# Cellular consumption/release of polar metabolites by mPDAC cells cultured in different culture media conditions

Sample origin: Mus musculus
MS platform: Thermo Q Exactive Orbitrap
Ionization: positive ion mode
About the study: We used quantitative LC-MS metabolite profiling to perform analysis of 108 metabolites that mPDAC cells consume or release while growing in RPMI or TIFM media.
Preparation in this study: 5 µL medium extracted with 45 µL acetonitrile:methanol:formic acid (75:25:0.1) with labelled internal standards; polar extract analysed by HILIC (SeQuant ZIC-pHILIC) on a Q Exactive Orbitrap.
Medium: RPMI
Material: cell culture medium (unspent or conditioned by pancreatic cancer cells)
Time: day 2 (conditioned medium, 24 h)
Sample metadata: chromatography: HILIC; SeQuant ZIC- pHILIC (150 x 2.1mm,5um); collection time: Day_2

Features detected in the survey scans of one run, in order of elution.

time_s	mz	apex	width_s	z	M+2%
701	182.082	6.6e4	40	-	-
701	424.007	5.9e4	12	-	-
701	586.859	5.7e4	19	-	-
701	159.475	5.4e4	11	-	-
701	264.963	4.7e4	26	-	-
701	213.088	4.6e4	34	-	-
701	284.198	4.5e4	70	-	-
701	192.272	4.4e4	22	-	-
701	221.040	4.4e4	23	-	-
701	232.649	4.4e4	16	-	-
703	457.132	2.1e5	17	-	-
703	260.114	6.8e4	24	-	-
703	159.593	6.4e4	12	-	-
703	175.145	6.2e4	13	-	-
703	217.130	6.0e4	17	-	-
703	350.414	5.3e4	22	-	-
703	362.173	5.1e4	11	-	-
703	384.584	4.9e4	17	-	-
703	184.731	4.8e4	23	-	-
703	104.427	4.5e4	10	-	-
703	108.151	4.4e4	13	-	-
704	519.124	4.5e5	17	1	-
704	84.292	4.2e5	18	-	-
704	415.150	1.6e5	14	-	-
704	70.064	9.5e4	12	-	-
704	257.162	7.3e4	19	-	-
704	335.045	6.7e4	8	-	-
704	70.066	6.6e4	18	-	-
704	865.313	6.6e4	19	-	-
704	213.094	5.8e4	13	-	-
704	599.141	5.6e4	14	-	-
704	383.218	5.5e4	22	-	-
704	189.149	5.1e4	39	-	-
704	128.710	4.9e4	19	-	-
704	152.945	4.8e4	18	-	-
704	147.081	4.7e4	20	-	-
704	523.456	4.7e4	7	-	-
704	301.950	4.6e4	20	-	-
704	283.166	4.6e4	45	-	-
704	168.066	4.5e4	88	-	-
704	256.783	4.4e4	25	-	-
705	440.150	2.9e5	16	-	-
705	335.157	1.9e5	29	-	-
705	183.171	1.2e5	14	-	-
705	159.537	1.2e5	14	-	-
705	597.102	8.7e4	18	-	-
705	662.502	7.1e4	17	-	-
705	210.113	5.9e4	23	-	-
705	159.594	5.6e4	13	-	-
705	438.380	5.6e4	53	-	-
705	211.764	5.1e4	18	-	-
705	287.219	4.8e4	14	-	-
705	188.958	4.8e4	30	-	-
706	300.893	7.7e4	45	-	-
706	317.147	6.8e4	14	-	-
706	216.124	6.8e4	19	-	-
706	184.109	6.4e4	35	-	-
706	216.328	5.8e4	20	-	-
706	212.165	5.2e4	7	-	-
706	753.778	5.0e4	17	-	-
706	177.070	4.8e4	47	-	-
706	250.888	4.7e4	8	-	-
706	469.815	4.7e4	20	-	-
707	130.098	1.2e5	46	-	-
707	141.079	7.6e4	39	-	-
707	353.167	6.3e4	23	-	-
707	404.866	6.1e4	34	-	-
707	261.953	5.3e4	56	-	-
707	114.092	4.8e4	38	-	-
709	326.197	6.8e4	95	-	-
709	85.051	5.3e4	18	-	-
709	337.085	5.0e4	10	-	-
709	159.477	4.6e4	10	-	-
710	301.164	1.7e5	14	-	-
710	337.256	5.8e4	10	-	-
710	553.900	4.9e4	8	-	-
710	680.480	4.8e4	35	-	-
711	323.157	6.0e5	13	1	-
711	380.895	6.9e4	34	-	-
711	340.885	5.7e4	33	-	-
711	169.098	5.4e4	10	-	-
711	350.419	4.7e4	26	-	-
711	183.113	4.3e4	24	-	-
712	142.948	3.3e5	69	-	-
712	138.055	1.1e5	14	-	-
712	122.082	4.3e4	55	-	-
713	183.975	1.2e5	77	-	-
713	608.239	9.3e4	14	-	-
713	342.203	6.2e4	81	-	-
715	300.109	2.3e5	13	-	-
715	164.930	2.0e5	60	-	-
716	427.096	4.8e5	13	1	-
716	126.055	4.7e4	33	-	-
716	177.051	4.5e4	6	-	-
717	211.178	3.7e5	17	-	-
717	449.078	1.0e5	13	-	-
720	388.159	5.5e4	13	-	-
721	90.055	8.9e4	56	-	-
721	216.186	4.5e4	13	-	-
722	375.939	4.4e4	56	-	-
723	74.097	3.8e5	143	-	-
723	216.688	2.0e5	22	-	-
723	86.060	1.9e5	88	-	-
723	287.137	1.2e5	13	-	-
723	212.085	7.5e4	30	-	-
723	92.071	4.5e4	88	-	-
724	300.180	1.5e5	15	-	-
724	370.074	7.6e4	13	-	-
724	277.104	7.1e4	12	-	-
724	202.125	6.3e4	13	-	-
724	78.046	4.9e4	25	-	-
726	442.148	4.0e5	15	1	-
726	295.094	6.8e4	15	-	-
727	464.130	8.6e4	16	-	-
728	105.074	3.0e5	86	-	-
728	220.926	1.1e5	52	-	-
728	137.083	5.8e4	30	-	-
730	304.162	3.8e5	13	1	-
732	315.199	2.3e5	13	-	-
735	499.226	2.1e5	17	1	-
735	300.133	1.9e5	17	-	-
735	318.143	7.0e4	17	-	-
735	331.148	4.5e4	21	-	-
736	311.171	8.1e4	29	-	-
738	291.156	1.2e5	25	-	-
740	157.170	5.8e5	70	1	-
740	316.189	6.2e4	44	-	-
741	273.145	9.9e4	24	-	-
741	195.117	5.9e4	10	-	-
741	424.046	4.4e4	7	-	-
744	204.923	4.6e4	41	-	-
745	655.210	1.1e5	15	-	-
746	377.146	4.3e5	13	-	-
746	287.137	2.9e5	13	-	-
746	372.191	1.5e5	13	-	-
746	632.224	1.1e5	13	-	-
746	405.201	6.1e4	55	-	-
747	164.129	4.0e5	23	1	-
749	317.117	7.9e4	12	-	-
749	79.990	4.4e4	67	-	-
749	106.046	4.3e4	51	-	-
751	261.122	4.8e5	42	1	-
751	168.946	6.6e4	17	-	-
751	104.074	6.1e4	19	-	-
751	322.911	5.4e4	35	-	-
752	302.148	8.6e4	42	-	-
752	400.888	8.3e4	36	-	-
752	402.877	5.1e4	52	-	-
753	272.118	1.4e5	15	-	-
753	249.156	1.1e5	16	-	-
760	136.043	2.5e5	79	-	-
760	318.125	6.4e4	12	-	-
760	104.075	5.6e4	19	-	-
760	104.068	4.4e4	11	-	-
761	262.898	6.0e4	15	-	-
762	142.939	2.4e5	16	-	-
762	205.948	5.1e4	18	-	-
763	183.966	1.7e5	16	-	-
764	262.889	2.1e5	11	-	-
764	257.933	1.1e5	12	-	-
764	137.984	6.3e4	11	-	-
764	382.837	5.7e4	6	-	-
766	210.061	6.4e4	7	-	-
767	215.017	5.1e5	8	1	-
767	221.037	2.9e5	8	-	-
767	256.044	8.1e4	7	-	-
767	252.978	5.9e4	11	-	-
768	198.191	5.0e5	19	-	-
768	189.160	2.2e5	23	-	-
768	164.921	2.0e5	17	-	-
768	236.056	7.8e4	7	-	-
769	204.914	5.2e4	17	-	-
770	253.047	8.3e4	8	-	-
770	236.999	7.4e4	17	-	-
770	142.087	6.1e4	142	-	-
770	186.149	5.0e4	6	-	-
770	168.069	4.4e4	18	-	-
772	70.065	5.0e5	5	-	-
772	212.085	9.7e4	46	-	-
772	156.139	6.9e4	30	-	-
772	340.349	6.5e4	41	-	-
772	250.989	5.4e4	90	-	-
773	211.075	1.3e5	28	-	-
773	180.045	9.7e4	150	-	-
773	254.114	9.1e4	35	-	-
773	318.301	7.0e4	40	-	-
773	276.145	5.9e4	19	-	-
773	394.354	5.9e4	41	-	-
773	419.316	5.3e4	51	-	-
773	213.094	5.1e4	18	-	-
773	293.223	5.1e4	74	-	-
773	523.470	5.1e4	32	-	-
773	217.119	4.5e4	17	-	-
774	133.090	2.9e5	17	-	-
774	150.113	1.5e5	162	-	-
774	212.106	9.5e4	29	-	-
774	239.150	7.8e4	29	-	-
774	283.166	7.2e4	16	-	-
774	297.058	5.2e4	11	-	-
774	350.415	5.0e4	34	-	-
775	133.111	3.7e5	11	-	-
775	133.088	1.4e5	19	-	-
775	138.129	6.6e4	14	-	-
775	175.054	5.0e4	26	-	-
776	138.108	1.3e5	7	-	-
776	140.119	1.1e5	24	-	-
776	116.066	7.7e4	8	-	-
776	200.129	6.9e4	60	-	-
776	177.070	5.0e4	62	-	-
776	196.081	4.9e4	35	-	-
776	165.625	4.5e4	14	-	-
776	173.093	4.5e4	126	-	-
776	154.087	4.5e4	71	-	-
776	156.103	4.5e4	14	-	-
778	120.104	6.1e5	11	-	-
778	133.082	3.0e5	12	-	-
778	133.109	1.6e5	10	-	-
778	138.119	1.4e5	7	-	-
778	130.108	1.4e5	32	-	-
778	433.242	1.1e5	11	-	-
778	212.129	8.6e4	66	-	-
778	234.186	8.4e4	30	-	-
778	215.095	6.7e4	55	-	-
778	523.458	6.3e4	22	-	-
778	662.514	5.9e4	24	-	-
778	424.364	5.6e4	13	-	-
778	300.202	5.6e4	51	-	-
778	228.233	4.9e4	53	-	-
778	137.977	4.8e4	11	-	-
778	166.087	4.8e4	42	-	-
778	177.128	4.8e4	26	-	-
778	201.113	4.6e4	19	-	-
778	416.216	4.6e4	66	-	-
778	85.195	4.4e4	23	-	-
779	217.054	2.0e5	20	-	-
779	138.120	1.6e5	16	-	-
779	297.021	1.1e5	16	-	-
779	182.078	9.8e4	18	-	-
779	116.075	8.4e4	8	-	-
779	306.182	7.9e4	80	-	-
779	128.082	6.0e4	18	-	-
779	192.160	5.6e4	19	-	-
779	275.029	5.4e4	12	-	-
779	153.051	5.4e4	13	-	-
779	208.134	5.1e4	55	-	-
779	154.123	4.7e4	18	-	-
779	149.337	4.6e4	14	-	-
779	250.889	4.6e4	17	-	-
779	216.327	4.6e4	26	-	-
780	753.787	5.1e4	22	-	-
780	256.782	4.6e4	20	-	-
780	166.957	4.3e4	12	-	-
780	350.420	4.3e4	35	-	-
781	155.079	3.2e5	16	-	-
781	344.186	2.9e5	13	-	-
781	270.204	2.2e5	11	-	-
781	74.079	1.8e5	22	-	-
781	331.133	1.7e5	13	-	-
781	177.087	9.1e4	16	-	-
781	97.076	7.1e4	28	-	-
781	159.479	6.5e4	24	-	-
781	190.050	6.1e4	30	-	-
781	464.156	5.5e4	11	-	-
781	174.128	5.2e4	34	-	-
781	188.464	4.7e4	8	-	-
781	222.071	4.5e4	7	-	-
782	133.113	4.2e5	8	-	-
782	133.084	2.7e5	22	-	-
782	238.181	1.5e5	155	-	-
782	160.097	1.4e5	14	-	-
782	309.152	1.4e5	10	-	-
782	160.181	1.3e5	16	-	-
782	275.039	8.9e4	18	-	-
782	172.153	8.0e4	49	-	-
782	180.102	6.7e4	62	-	-
782	668.068	6.6e4	7	-	-
782	255.098	5.4e4	12	-	-
782	184.731	4.8e4	31	-	-
782	245.195	4.7e4	19	-	-
782	190.958	4.4e4	40	-	-
784	148.118	5.8e5	137	-	-
784	161.097	1.4e5	66	-	-
784	133.120	1.1e5	20	-	-
784	212.150	7.2e4	36	-	-
784	662.501	6.9e4	13	-	-
784	283.026	6.9e4	20	-	-
784	668.043	6.4e4	12	-	-
784	297.218	6.3e4	40	-	-
784	455.001	6.2e4	20	-	-
784	440.386	6.1e4	45	-	-
784	226.108	5.9e4	30	-	-
784	136.097	5.7e4	53	-	-
784	136.062	5.4e4	40	-	-
784	206.200	4.8e4	12	-	-
785	133.106	2.4e5	18	-	-
785	139.112	1.6e5	23	-	-
785	638.159	8.7e4	20	-	-
785	167.082	7.4e4	23	-	-
785	335.048	7.4e4	8	-	-
785	215.103	6.4e4	26	-	-
785	336.150	6.2e4	12	-	-
785	340.971	5.8e4	10	-	-
785	424.000	5.7e4	18	-	-
785	159.596	5.3e4	34	-	-
785	344.229	5.1e4	47	-	-
785	294.448	4.8e4	35	-	-
785	586.854	4.7e4	16	-	-
785	469.812	4.6e4	23	-	-
785	253.098	4.4e4	13	-	-
786	313.177	1.9e5	87	-	-
786	332.186	1.0e5	49	-	-
786	424.045	9.5e4	8	-	-
786	116.075	7.7e4	17	-	-
786	383.218	7.3e4	20	-	-
786	210.113	6.8e4	43	-	-
786	240.171	6.8e4	40	-	-
786	865.322	6.2e4	39	-	-
786	138.099	6.0e4	22	-	-
786	250.192	5.6e4	26	-	-
786	155.118	5.2e4	24	-	-
786	387.311	5.0e4	17	-	-
786	138.024	4.5e4	16	-	-
786	208.128	4.5e4	34	-	-
786	236.114	4.4e4	14	-	-
787	294.207	7.0e4	73	-	-
787	668.559	5.8e4	16	-	-
787	392.288	5.2e4	40	-	-
787	133.123	4.9e4	20	-	-
787	158.118	4.7e4	19	-	-
788	280.166	2.1e5	250	-	-
788	220.134	1.2e5	62	-	-
788	159.536	9.5e4	10	-	-
788	159.113	7.6e4	13	-	-
788	202.108	6.2e4	11	-	-
790	193.134	2.4e5	134	-	-
790	212.085	1.1e5	33	-	-
790	246.207	6.4e4	22	-	-
790	174.113	6.2e4	48	-	-
790	212.165	5.7e4	25	-	-
790	482.406	5.6e4	46	-	-
790	221.018	5.2e4	42	-	-
790	401.248	4.5e4	13	-	-
790	89.071	4.5e4	76	-	-
791	424.069	8.1e4	5	-	-
791	84.064	5.4e4	36	-	-
791	197.135	5.3e4	13	-	-
791	130.061	4.7e4	39	-	-
792	189.135	2.9e5	18	-	-
792	680.480	5.3e4	19	-	-
792	141.066	5.1e4	13	-	-
792	183.113	4.8e4	47	-	-
792	388.343	4.4e4	46	-	-
793	74.079	1.0e5	8	-	-
793	210.088	5.8e4	53	-	-
793	213.094	4.7e4	24	-	-
793	460.132	4.5e4	12	-	-
794	298.220	1.8e5	22	-	-
794	438.150	1.6e5	13	-	-
794	172.097	1.1e5	174	-	-
794	133.117	8.2e4	13	-	-
794	133.079	7.4e4	25	-	-
796	164.930	1.4e5	70	-	-
796	212.106	7.7e4	8	-	-
796	139.051	7.3e4	71	-	-
796	103.956	5.3e4	23	-	-
796	164.137	4.8e4	40	-	-
797	196.159	2.0e5	22	-	-
797	183.975	5.9e4	39	-	-
801	161.129	9.3e4	21	-	-
801	212.105	6.9e4	8	-	-
801	375.939	6.4e4	12	-	-
801	226.108	5.3e4	15	-	-
801	396.916	5.1e4	46	-	-
801	92.071	5.0e4	87	-	-
802	400.888	1.3e5	86	-	-
803	168.152	1.4e5	17	-	-
803	164.113	4.8e4	28	-	-
805	320.215	1.8e5	44	-	-
808	220.926	7.6e4	57	-	-
808	133.083	6.8e4	12	-	-
808	360.324	4.4e4	51	-	-
810	212.087	6.5e4	12	-	-
811	128.954	5.3e5	92	-	-
811	144.066	5.0e4	41	-	-
813	302.148	9.2e4	41	-	-
814	319.162	2.4e5	29	1	-
815	405.200	5.4e4	71	-	-
815	104.067	5.1e4	38	-	-
816	138.059	5.0e4	21	-	-
817	120.066	5.8e4	38	-	-
821	261.122	4.1e5	47	-	-
821	276.145	4.7e4	50	-	-
822	316.189	9.0e4	46	-	-
824	104.075	5.5e4	28	-	-
826	180.087	5.0e4	73	-	-
827	176.092	6.2e4	42	-	-
827	262.125	5.9e4	46	-	-
830	115.087	4.0e5	28	-	-
831	268.105	4.9e4	63	-	-
835	274.995	5.4e4	77	-	-
